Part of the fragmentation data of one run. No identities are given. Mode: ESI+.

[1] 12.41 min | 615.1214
strong (>30%): 333.109 446.987
medium (5-30%): 377.010 359.085 571.173 133.046 527.129 334.239 235.001 177.081 447.981 255.052 279.110 315.112 220.908 264.951 420.933 323.035 174.980 596.787 403.076 528.256

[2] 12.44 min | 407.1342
strong (>30%): 360.155
medium (5-30%): 361.202
weak (<5%): 362.188 391.030

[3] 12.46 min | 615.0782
strong (>30%): 333.138 446.998 377.129
medium (5-30%): 334.267 359.075 177.036 571.141 133.089 527.083 448.078 235.038 254.953 323.029 220.947 279.109 596.910 265.035 420.818 528.210 572.239 315.094 252.974

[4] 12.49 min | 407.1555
strong (>30%): 360.180
medium (5-30%): 361.205
weak (<5%): 407.151 362.198 390.990

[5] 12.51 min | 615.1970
strong (>30%): 333.118 447.082
medium (5-30%): 377.043 527.052 334.259 176.992 133.073 359.150 571.202 323.026 235.108 255.033 448.128 221.103 403.078 174.996 315.139 265.052 508.911 279.066 421.010 596.886

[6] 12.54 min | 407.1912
strong (>30%): 360.152
medium (5-30%): 361.238
weak (<5%): 362.283 390.984

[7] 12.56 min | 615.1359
strong (>30%): 333.181 447.113
medium (5-30%): 334.256 376.937 527.052 359.057 177.004 133.022 255.046 448.156 235.033 571.090 322.981 221.063 264.938 191.064 420.890 175.141 252.958 315.037 508.866 403.054

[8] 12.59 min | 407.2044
strong (>30%): 360.101
medium (5-30%): 361.156
weak (<5%): 362.285 405.257 390.950

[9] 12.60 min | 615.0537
strong (>30%): 333.124 446.998
medium (5-30%): 377.130 571.125 334.195 359.041 527.158 133.082 234.982 176.987 448.072 255.066 322.908 403.075 220.943 421.024 174.991 528.127 264.848 279.068 378.192 508.810

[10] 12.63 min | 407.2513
strong (>30%): 360.173
medium (5-30%): 361.154
weak (<5%): 362.188 391.157

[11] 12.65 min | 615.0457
strong (>30%): 333.091 447.013
medium (5-30%): 377.083 571.102 527.127 177.076 334.193 235.094 323.023 359.143 255.081 133.105 448.094 221.077 264.946 403.166 572.239 596.677 315.087 378.164 175.071 289.215

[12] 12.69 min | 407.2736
strong (>30%): 360.154
medium (5-30%): 361.097
weak (<5%): 362.190 391.077

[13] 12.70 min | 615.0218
strong (>30%): 333.112 446.981
medium (5-30%): 527.043 377.135 334.240 359.076 571.139 176.968 133.117 254.887 235.039 448.108 315.124 323.038 264.943 221.010 308.895 252.994 279.102 596.887 175.123 528.096

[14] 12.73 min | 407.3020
strong (>30%): 360.105
medium (5-30%): 361.236
weak (<5%): 362.212

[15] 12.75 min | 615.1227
strong (>30%): 333.069 447.024
medium (5-30%): 377.028 359.200 334.286 133.020 527.143 177.088 571.197 235.064 448.058 255.154 323.084 403.118 420.958 315.185 596.877 265.068 221.031 165.039 289.086 309.062

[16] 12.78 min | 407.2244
strong (>30%): 360.204
medium (5-30%): 361.180
weak (<5%): 362.144

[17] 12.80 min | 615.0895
strong (>30%): 333.149 447.073
medium (5-30%): 334.198 377.154 527.076 359.132 235.131 571.172 133.129 177.018 255.001 448.102 323.076 221.019 420.818 528.226 403.061 572.199 315.075 264.989 175.165 508.864

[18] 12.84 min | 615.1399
strong (>30%): 333.009 447.021
medium (5-30%): 377.071 527.115 334.179 571.192 359.152 133.009 235.136 177.040 254.979 448.170 323.014 403.123 221.077 315.067 264.946 309.018 175.041 165.095 420.975 596.957

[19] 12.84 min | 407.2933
strong (>30%): 360.165
medium (5-30%): 361.225
weak (<5%): 362.188

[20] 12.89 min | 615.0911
strong (>30%): 333.165 447.044
medium (5-30%): 377.029 527.148 334.217 133.078 359.092 571.109 177.028 448.114 235.137 255.027 420.942 323.091 220.964 403.105 265.055 309.053 528.123 252.998 165.034 315.097

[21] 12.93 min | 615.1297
strong (>30%): 333.180 446.978
medium (5-30%): 377.004 334.124 133.102 527.148 358.989 571.128 177.047 447.989 322.946 254.974 235.095 220.966 403.171 264.974 279.046 420.987 174.969 315.139 289.137 252.979

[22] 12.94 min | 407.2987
strong (>30%): 360.123
medium (5-30%): 361.109
weak (<5%): 362.195

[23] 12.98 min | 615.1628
strong (>30%): 333.089 446.958
medium (5-30%): 527.094 334.096 377.064 359.069 571.170 133.108 176.989 235.013 254.918 448.124 221.006 323.031 264.960 315.144 403.019 420.806 164.999 596.893 528.173 289.216

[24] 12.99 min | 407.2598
strong (>30%): 360.200
medium (5-30%): 361.160
weak (<5%): 362.229

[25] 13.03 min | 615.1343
strong (>30%): 333.124 446.961
medium (5-30%): 377.094 527.097 359.171 133.096 334.162 571.058 323.093 177.066 235.020 448.191 255.051 420.789 264.954 221.028 279.050 174.969 309.040 403.082 315.062 164.961

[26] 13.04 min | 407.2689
strong (>30%): 360.095
medium (5-30%): 361.182
weak (<5%): 362.245

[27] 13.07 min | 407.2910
strong (>30%): 360.115
medium (5-30%): 361.096
weak (<5%): 362.194

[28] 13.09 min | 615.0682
strong (>30%): 333.074 447.034
medium (5-30%): 377.022 334.093 527.062 359.066 254.951 571.133 133.090 235.086 177.032 322.948 448.150 264.985 221.014 315.096 420.802 403.046 597.019 378.161 175.002 279.029

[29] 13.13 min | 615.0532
strong (>30%): 333.138 447.040
medium (5-30%): 377.133 359.044 334.218 527.053 133.116 177.056 255.015 235.057 448.046 571.182 420.866 323.043 221.009 264.945 596.956 315.128 403.087 175.098 309.000 528.167

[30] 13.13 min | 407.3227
strong (>30%): 360.119
medium (5-30%): 361.147
weak (<5%): 362.149

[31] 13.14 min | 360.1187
strong (>30%): 342.962

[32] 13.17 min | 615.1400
strong (>30%): 333.087 447.073
medium (5-30%): 377.035 527.020 334.207 133.119 359.075 571.132 235.035 177.039 255.071 448.077 322.969 221.049 420.844 264.830 528.244 175.127 165.046 315.026 378.071 508.902

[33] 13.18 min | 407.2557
strong (>30%): 360.087
medium (5-30%): 361.204
weak (<5%): 362.216 405.066

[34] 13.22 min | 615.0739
strong (>30%): 333.120 447.056
medium (5-30%): 377.124 334.219 359.072 527.138 571.151 133.091 177.152 255.086 448.091 235.041 323.074 315.154 264.949 221.022 420.900 289.127 597.041 403.013 253.087 508.912

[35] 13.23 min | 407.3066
strong (>30%): 360.158
medium (5-30%): 361.241
weak (<5%): 362.177

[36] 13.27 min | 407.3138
strong (>30%): 360.147
medium (5-30%): 361.209
weak (<5%): 362.183

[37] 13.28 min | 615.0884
strong (>30%): 333.105 446.987
medium (5-30%): 527.170 377.011 177.126 571.157 359.014 133.095 334.158 234.962 255.051 323.037 448.132 221.043 264.970 378.210 421.029 252.975 403.078 596.895 279.103 175.033

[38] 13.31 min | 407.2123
strong (>30%): 360.133
medium (5-30%): 361.223
weak (<5%): 362.160

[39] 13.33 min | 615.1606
strong (>30%): 333.106 447.052
medium (5-30%): 377.115 334.178 527.113 571.137 359.042 133.118 177.125 448.052 255.102 235.051 322.986 221.008 403.029 264.978 253.006 420.897 314.989 528.211 378.159 508.881

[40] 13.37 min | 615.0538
strong (>30%): 333.125 447.040
medium (5-30%): 377.023 527.085 334.078 571.111 177.100 133.113 359.158 235.089 255.086 448.178 597.043 403.030 265.105 315.182 175.011 220.979 323.047 528.151 279.087 572.252

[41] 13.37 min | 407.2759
strong (>30%): 360.134
medium (5-30%): 361.220
weak (<5%): 362.195 405.101

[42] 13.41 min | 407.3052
strong (>30%): 360.112
medium (5-30%): 361.227
weak (<5%): 362.259

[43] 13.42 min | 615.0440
strong (>30%): 333.138 446.950
medium (5-30%): 376.978 527.135 334.086 358.986 177.060 133.062 448.113 571.091 234.972 255.051 265.017 278.998 420.948 323.051 315.021 220.991 528.260 596.995 174.970 289.104

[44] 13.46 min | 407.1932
strong (>30%): 360.146
medium (5-30%): 361.136
weak (<5%): 362.135

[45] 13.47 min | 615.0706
strong (>30%): 333.134 447.010 377.008
medium (5-30%): 571.050 527.190 334.166 133.037 177.092 358.984 235.074 220.919 448.141 255.056 322.961 315.154 421.066 264.984 279.088 596.891 403.224 252.994 289.234

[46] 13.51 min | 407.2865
strong (>30%): 360.161
medium (5-30%): 361.170
weak (<5%): 362.229 405.350

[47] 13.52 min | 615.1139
strong (>30%): 333.106 446.965
medium (5-30%): 527.259 359.121 377.035 571.141 255.098 177.104 448.102 334.192 235.003 133.005 322.967 221.023 315.205 420.985 175.034 265.040 343.141 403.153 308.953 279.034

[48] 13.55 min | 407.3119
strong (>30%): 360.145
medium (5-30%): 361.166
weak (<5%): 362.275

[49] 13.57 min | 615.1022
strong (>30%): 333.225 447.090 377.079
medium (5-30%): 527.030 571.221 133.162 359.188 235.080 334.270 255.085 177.090 448.079 323.059 315.179 420.807 403.104 528.198 597.031 221.020 289.186 278.987 175.116

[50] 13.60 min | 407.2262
strong (>30%): 360.217
medium (5-30%): 361.170
weak (<5%): 362.249

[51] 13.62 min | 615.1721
strong (>30%): 333.079 446.994 334.208
medium (5-30%): 377.112 359.093 527.223 234.990 571.121 133.075 255.129 177.196 448.068 421.049 221.021 265.018 315.093 528.150 403.122 597.058 360.101 322.911 252.761

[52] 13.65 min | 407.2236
strong (>30%): 360.207
medium (5-30%): 361.156
weak (<5%): 362.123

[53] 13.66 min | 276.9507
strong (>30%): 216.845
medium (5-30%): 165.133 124.136

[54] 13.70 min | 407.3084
strong (>30%): 360.113
medium (5-30%): 361.119
weak (<5%): 362.269

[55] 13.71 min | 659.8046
strong (>30%): 277.010 406.151
medium (5-30%): 640.142 641.187
weak (<5%): 657.238 291.145 642.193 643.078 658.280 217.115

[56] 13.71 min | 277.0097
strong (>30%): 217.017
medium (5-30%): 177.204 195.118 259.090
weak (<5%): 136.044

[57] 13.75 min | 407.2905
strong (>30%): 360.189
medium (5-30%): 361.169
weak (<5%): 362.175

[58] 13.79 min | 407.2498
strong (>30%): 360.111
medium (5-30%): 361.115
weak (<5%): 362.222

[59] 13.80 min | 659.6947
strong (>30%): 276.977 406.133
medium (5-30%): 640.140 641.156 657.158
weak (<5%): 642.244 291.121 643.237 549.424 404.089 217.078

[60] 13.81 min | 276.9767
strong (>30%): 217.164
medium (5-30%): 163.175 150.147 257.184
weak (<5%): 149.057

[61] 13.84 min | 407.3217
strong (>30%): 360.104
medium (5-30%): 361.182
weak (<5%): 362.237

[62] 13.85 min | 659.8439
strong (>30%): 277.031 406.078
medium (5-30%): 640.092 641.262
weak (<5%): 657.236 658.133 291.110 642.214 642.933 404.198 407.022

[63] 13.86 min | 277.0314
strong (>30%): 217.010
medium (5-30%): 246.237 234.053 205.038
weak (<5%): 134.982 274.798 217.827 198.825

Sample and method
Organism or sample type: Natranaeroarchaeum aerophilus
Instrument: LTQ XL
Sample: setting: hypersaline lake isolate; material: archaeal biomass lipid extract
Data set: Lipidome of archaea From Hypersaline Lakes2
